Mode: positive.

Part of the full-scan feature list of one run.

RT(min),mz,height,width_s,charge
17.75,553.543,5.6e1,12,-
17.75,547.487,5.0e1,12,-
17.75,572.508,4.9e1,9,-
17.75,401.290,4.4e1,10,-
17.75,535.492,4.2e1,8,-
17.75,571.483,3.5e1,5,-
17.75,514.525,2.4e1,5,-
17.76,673.631,6.0e1,13,-
17.76,702.686,5.1e1,3,-
17.76,510.500,4.6e1,7,-
17.76,496.457,4.2e1,4,-
17.76,758.733,3.4e1,5,-
17.76,570.487,3.0e1,4,-
17.77,611.629,4.3e1,7,-
17.77,703.551,2.7e1,4,-
17.77,526.422,1.7e1,4,-
17.77,626.638,4.2e1,4,-
17.77,507.463,3.4e1,10,-
17.77,494.466,2.6e1,10,-
17.77,484.384,2.3e1,5,-
17.77,136.025,1.4e1,5,-
17.78,547.497,5.4e1,5,-
17.78,523.492,4.2e1,9,-
17.78,429.317,2.8e1,6,-
17.78,527.419,2.1e1,3,-
17.78,533.369,1.5e1,4,-
17.82,109.964,3.8e1,2,-
17.82,224.989,3.1e1,3,-
17.83,516.733,2.7e1,3,-
17.83,163.992,2.2e1,10,-
17.83,183.968,4.2e1,4,-
17.83,158.001,4.2e1,4,-
17.83,130.009,1.8e1,4,-
17.83,430.834,1.6e1,3,-
17.84,259.881,5.5e1,7,-
17.85,521.704,1.8e1,6,-
17.88,370.836,5.8e1,5,-
17.88,397.745,2.6e1,3,-
17.88,341.809,6.0e1,5,-
17.88,354.837,5.1e1,4,-
17.88,413.745,2.3e1,3,-
17.88,139.924,1.4e1,3,-
17.88,288.886,1.0e1,4,-
17.89,174.955,5.8e1,4,-
17.89,293.862,5.2e1,3,-
17.89,353.831,4.4e1,5,-
17.89,166.982,1.5e1,3,-
17.89,517.644,9.1e0,4,-
17.90,199.979,4.9e1,4,-
17.90,133.925,3.3e1,4,-
17.90,384.753,1.1e1,3,-
17.91,199.984,5.2e1,5,-
17.91,592.630,2.0e1,4,-
17.91,255.913,1.6e1,2,-
17.92,112.018,5.1e1,6,-
17.92,270.889,5.1e1,6,-
17.92,109.020,2.4e1,9,-
17.92,127.966,1.9e1,6,-
17.93,156.968,5.9e1,11,-
17.93,155.974,2.3e1,5,-
17.93,102.011,1.0e1,6,-
17.94,158.005,1.8e1,4,-
17.94,387.808,1.1e1,5,-
17.94,117.934,2.3e1,13,-
17.94,108.963,1.9e1,3,-
17.94,125.464,8.1e0,4,-
17.95,149.952,4.9e1,13,-
17.95,512.814,4.4e1,10,-
17.95,263.867,4.2e1,3,-
17.95,140.956,2.9e1,3,-
17.95,146.972,2.6e1,8,-
17.95,230.879,2.0e1,5,-
17.95,478.714,1.0e1,6,-
17.95,121.956,8.1e0,8,-
17.96,275.892,6.0e1,8,-
17.96,358.803,2.1e1,2,-
17.96,103.958,1.1e1,3,-
17.97,525.717,1.9e1,4,-
17.97,229.866,1.0e1,4,-
17.97,109.520,8.1e0,9,-
17.98,512.826,3.6e1,4,-
17.98,144.981,2.7e1,9,-
17.98,153.001,2.5e1,5,-
17.98,131.930,2.3e1,3,-
17.98,425.778,1.6e1,4,-
17.98,208.419,1.5e1,5,-
17.98,454.784,1.3e1,4,-
17.98,187.964,1.2e1,3,-
17.98,289.888,1.0e1,4,-
17.99,304.888,5.0e1,7,-
17.99,256.896,4.3e1,10,-
17.99,361.800,1.5e1,7,-
17.99,479.697,1.0e1,3,-
17.99,145.935,5.2e1,7,-
17.99,110.520,3.8e1,13,-
17.99,201.007,3.0e1,8,-
17.99,137.990,2.3e1,4,-
17.99,122.963,1.2e1,6,-
18.00,260.878,3.7e1,7,-
18.00,276.896,3.6e1,4,-
18.00,291.863,1.9e1,6,-
18.00,334.784,1.2e1,4,-
18.01,140.956,2.3e1,4,-
18.01,127.453,1.8e1,7,-
18.01,103.951,1.1e1,5,-
18.01,113.011,6.2e0,5,-
18.02,185.920,1.8e1,4,-
18.03,299.910,3.4e1,4,-
18.03,206.432,1.3e1,7,-
18.04,238.371,1.8e1,5,-
18.04,151.954,9.1e0,3,-
18.05,140.991,1.8e1,3,-
18.05,127.961,1.1e1,7,-
18.05,453.780,5.3e1,4,-
18.05,230.884,1.9e1,3,-
18.05,213.892,1.7e1,4,-
18.05,208.941,7.1e0,3,-
18.05,380.785,7.1e0,4,-
18.06,406.793,2.6e1,4,-
18.06,185.917,1.5e1,7,-
18.07,259.891,5.2e1,5,-
18.07,480.719,3.6e1,14,1
18.07,334.790,1.3e1,5,-
18.07,671.637,1.2e1,5,-
18.07,172.959,1.1e1,4,-
18.07,642.646,8.1e0,3,-
18.08,236.944,9.1e0,3,-
18.09,568.666,8.1e0,6,-
18.10,115.969,4.3e1,9,-
18.10,597.642,2.1e1,7,-
18.10,125.961,1.0e1,5,-
18.10,217.858,2.1e1,7,-
18.10,109.024,1.5e1,5,-
18.10,176.976,1.4e1,6,-
18.11,238.375,1.6e1,4,-
18.11,136.460,1.3e1,9,-
18.11,127.457,1.0e1,6,-
18.12,145.927,3.0e1,6,-
18.12,262.859,1.8e1,4,-
18.12,235.866,1.0e1,5,-
18.12,274.343,9.1e0,5,-
18.13,100.509,2.0e1,16,-
18.13,148.471,9.1e0,3,-
18.13,421.805,8.8e0,5,-
18.14,112.956,4.3e1,9,-
18.14,241.884,3.7e1,5,-
18.14,318.798,3.6e1,8,-
18.14,131.969,1.8e1,4,-
18.14,117.965,1.5e1,7,-
18.15,509.706,1.9e1,4,-
18.15,435.728,1.2e1,4,-
18.16,276.896,3.1e1,12,-
18.16,509.717,3.0e1,5,-
18.16,512.825,1.8e1,8,-
18.16,124.960,1.4e1,7,-
18.16,172.956,9.1e0,3,-
18.17,125.964,1.1e1,4,-
18.18,303.883,3.2e1,7,-
18.18,117.934,2.6e1,3,-
18.19,306.903,1.0e1,5,-
18.20,176.973,1.1e1,4,-
18.21,184.983,2.6e1,8,-
18.21,256.892,2.5e1,5,-
18.21,235.872,2.2e1,3,-
18.21,103.954,9.1e0,4,-
18.21,453.789,2.2e1,6,-
18.22,304.883,2.2e1,5,-
18.22,156.970,1.8e1,7,-
18.22,187.958,1.3e1,5,-
18.23,195.916,7.1e0,4,-
18.24,244.870,3.1e1,8,-
18.24,256.884,2.2e1,3,-
18.24,137.962,1.0e1,6,-
18.24,124.953,1.0e1,5,-
18.25,143.963,5.1e1,19,-
18.25,115.966,3.5e1,7,-
18.27,287.894,4.6e1,4,-
18.27,117.939,3.5e1,5,-
18.27,114.968,5.6e1,12,-
18.27,509.712,1.3e1,3,-
18.27,101.967,8.7e0,4,-
18.28,287.889,5.3e1,5,-
18.28,139.021,7.0e0,5,-
18.29,318.798,1.5e1,3,-
18.29,111.518,6.8e0,3,-
18.30,363.792,4.5e1,4,-
18.30,137.969,1.2e1,3,-
18.30,140.996,1.1e1,7,-
18.30,112.014,1.1e1,5,-
18.31,263.867,3.5e1,11,-
18.31,100.505,1.3e1,5,-
18.32,285.887,1.0e1,6,-
18.32,124.956,8.1e0,3,-
18.33,126.969,1.5e1,6,-
18.33,512.834,8.1e0,4,-
18.34,117.934,2.8e1,8,-
18.35,235.873,2.2e1,6,-
18.35,244.864,1.4e1,7,-
18.35,146.934,1.0e1,6,-
18.36,107.953,1.2e1,7,-
18.37,145.930,3.5e1,10,-
18.37,112.957,2.1e1,3,-
18.38,303.884,2.1e1,4,-
18.39,241.890,2.4e1,7,-
18.39,108.963,1.1e1,6,-
18.39,102.014,7.1e0,5,-
18.40,163.941,1.3e1,4,-
18.40,139.020,8.0e0,5,-
18.42,258.887,6.0e1,5,-
18.42,117.937,4.6e1,4,-
18.42,149.962,1.0e1,4,-
18.43,110.019,1.2e1,4,-
18.43,201.009,9.7e0,4,-
18.43,107.959,1.4e1,6,-
18.45,139.967,4.1e1,5,-
18.45,276.895,2.1e1,5,-
18.45,110.015,9.1e0,5,-
18.45,256.894,7.1e0,4,-
18.46,186.959,4.7e1,9,-
18.46,185.985,9.1e0,6,-
18.47,140.958,1.2e1,5,-
18.47,124.958,9.1e0,6,-
18.49,159.970,3.9e1,13,-
18.49,137.963,1.0e1,5,-
18.49,102.093,9.1e0,6,-
18.50,235.872,1.5e1,6,-
18.51,453.779,1.5e1,3,-
18.51,126.965,9.1e0,4,-
18.51,305.901,8.1e0,3,-
18.52,363.797,1.6e1,5,-
18.52,275.890,1.2e1,2,-
18.53,154.965,1.8e1,5,-
18.54,100.932,2.1e1,13,-
18.54,125.964,8.1e0,3,-
18.54,135.941,2.7e1,5,-
18.54,338.840,8.1e0,3,-
18.55,107.949,1.8e1,7,-
18.55,163.944,1.2e1,6,-
18.55,140.959,1.1e1,3,-
18.59,145.932,3.9e1,7,-
18.60,258.884,4.5e1,8,-
18.61,135.946,4.2e1,9,-
18.61,112.958,1.8e1,4,-
18.61,363.793,1.0e1,9,-
18.62,139.965,4.3e1,10,-
18.62,115.974,1.3e1,6,-
18.62,410.783,9.1e0,3,-
18.63,246.867,3.8e1,5,-
18.64,142.964,3.9e1,13,-
18.64,143.960,3.8e1,7,-
18.67,100.931,2.6e1,10,-
18.67,304.896,8.1e0,5,-
18.69,143.964,4.2e1,4,-
18.69,258.889,3.5e1,3,-
18.69,101.965,1.0e1,5,-
18.70,111.028,8.1e0,3,-
18.70,139.020,7.8e0,9,-
18.71,408.791,1.6e1,10,-
18.72,246.860,2.5e1,6,-
18.72,287.892,1.1e1,6,-
18.72,235.880,1.1e1,4,-
18.72,262.857,8.1e0,3,-
18.72,116.954,7.9e0,4,-
18.74,126.969,7.1e0,8,-
18.76,146.940,2.8e1,15,-
18.77,154.999,1.9e1,3,-
18.79,139.962,2.1e1,4,-
18.79,193.915,7.3e0,3,-
18.81,258.885,2.9e1,3,-
18.82,117.936,4.8e1,22,-
18.82,142.966,3.2e1,8,-
18.82,136.953,7.1e0,3,-
18.85,142.962,2.4e1,8,-
18.85,100.931,2.1e1,7,-
18.87,163.941,2.2e1,16,-
18.87,235.877,1.2e1,5,-
18.87,154.971,8.1e0,4,-
18.87,114.967,1.8e1,9,-
18.87,102.091,1.2e1,7,-
18.88,143.959,3.7e1,22,-
18.88,140.963,7.2e0,5,-
18.89,146.939,3.2e1,9,-
18.90,193.922,7.1e0,3,-
18.92,140.997,1.2e1,5,-
18.92,259.879,7.1e0,4,-
18.94,186.954,3.2e1,9,-
18.96,128.952,3.8e1,26,-
18.97,130.965,2.8e1,10,-
18.97,258.886,2.0e1,9,-
18.98,338.844,7.1e0,4,-
18.98,139.024,7.1e0,3,-
19.01,101.964,8.1e0,3,-
19.02,146.936,2.7e1,8,-
19.04,156.972,7.1e0,4,-
19.05,263.867,1.4e1,4,-
19.07,114.965,1.6e1,9,-
19.09,186.957,2.0e1,4,-
19.10,130.970,2.7e1,5,-
19.14,408.778,1.0e1,5,-
19.14,116.952,9.1e0,6,-
19.15,146.939,3.0e1,4,-
19.16,130.966,2.5e1,7,-
19.16,158.000,7.1e0,7,-
19.19,111.031,7.1e0,5,-
19.20,142.963,1.7e1,5,-
19.20,470.820,7.1e0,5,-
19.22,163.943,1.7e1,3,-
19.23,117.935,5.1e1,8,-
19.23,114.964,2.2e1,5,-
19.23,126.937,6.5e0,5,-
19.25,107.951,2.5e1,15,-
19.25,139.021,9.1e0,7,-
19.27,102.089,1.2e1,6,-
19.28,186.957,2.8e1,5,-
19.28,114.976,1.2e1,4,-
19.29,235.879,9.1e0,3,-
19.30,139.026,8.1e0,3,-
19.31,130.969,3.5e1,6,-
19.32,408.791,1.4e1,8,-
19.33,182.969,1.3e1,5,-
19.34,100.932,1.9e1,8,-
19.38,102.091,1.1e1,3,-
19.38,112.956,7.1e0,9,-
19.39,111.971,7.1e0,7,-
19.42,186.958,2.7e1,4,-
19.42,139.965,1.5e1,5,-
19.44,114.972,1.3e1,4,-
19.45,139.024,7.1e0,5,-
19.46,145.932,4.0e1,3,-
